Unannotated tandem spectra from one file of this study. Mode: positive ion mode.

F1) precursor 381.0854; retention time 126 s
strong (>30%): 364.393 365.263 366.154 373.239 374.020
medium (5-30%): 251.224 255.107 270.161 337.200 339.288 340.339 345.255 347.394 374.998

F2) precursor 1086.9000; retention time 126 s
strong (>30%): 625.664 851.298 853.278 965.303 1013.286 1055.551 1067.558 1068.628 1069.583
medium (5-30%): 869.312 905.240 995.188 1056.419 1072.068

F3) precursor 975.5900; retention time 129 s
strong (>30%): 499.374 651.039 955.391 956.421 957.457
medium (5-30%): 497.304 853.806 914.342 929.301 930.435 931.530 932.615 938.287 958.449

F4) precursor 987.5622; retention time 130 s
strong (>30%): 969.432 970.516 971.539 972.271
medium (5-30%): 483.206 484.209 513.296 867.206 927.240 928.368 943.525 945.299 953.572 978.856

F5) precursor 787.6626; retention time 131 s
strong (>30%): 770.359 771.382 772.331 779.811
medium (5-30%): 659.402 660.419 673.273 674.371 729.112 744.351 745.488 752.355 753.366 780.713

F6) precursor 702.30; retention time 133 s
strong (>30%): 586.533 682.678 683.564 684.347 692.159
medium (5-30%): 498.352 539.504 554.390 570.316 572.403 581.252 640.655 685.394 688.913

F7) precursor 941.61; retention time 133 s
strong (>30%): 437.155 481.403 483.387 497.274 527.289 867.305 896.276 897.419 898.492 910.900 914.014 922.097 923.327 924.422

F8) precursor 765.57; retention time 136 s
strong (>30%): 689.319 720.321 721.317 746.335 747.298 748.258
medium (5-30%): 651.299 683.643 690.267 700.687 722.424 729.300 734.523 755.891

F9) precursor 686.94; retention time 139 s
strong (>30%): 667.362 668.303 676.613 677.500
medium (5-30%): 353.216 434.189 497.310 521.279 557.232 572.342 641.138 650.266 658.998 669.346

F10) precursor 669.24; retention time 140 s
strong (>30%): 351.250 369.286 392.412 393.477 588.227 649.449 650.401 651.308 659.005
medium (5-30%): 498.466 507.221 624.413 652.178 659.874

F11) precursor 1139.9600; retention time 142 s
strong (>30%): 678.542 995.364 1120.285 1121.445 1122.399
medium (5-30%): 677.508 689.366 815.229 816.162 944.402 996.516 1040.325 1095.310 1110.945

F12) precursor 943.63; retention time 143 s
strong (>30%): 483.309 925.287 926.335
medium (5-30%): 484.249 601.062 771.148 815.444 846.759 851.381 868.359 898.632 900.411 913.795 924.209

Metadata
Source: Pseudomonas
Acquired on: LTQ FT
Material: bacterial colony
Method: nanoDESI LTQ FT
Dataset: MS/MS networking guided analysis of molecule and gene cluster families - Figure 1
Accession: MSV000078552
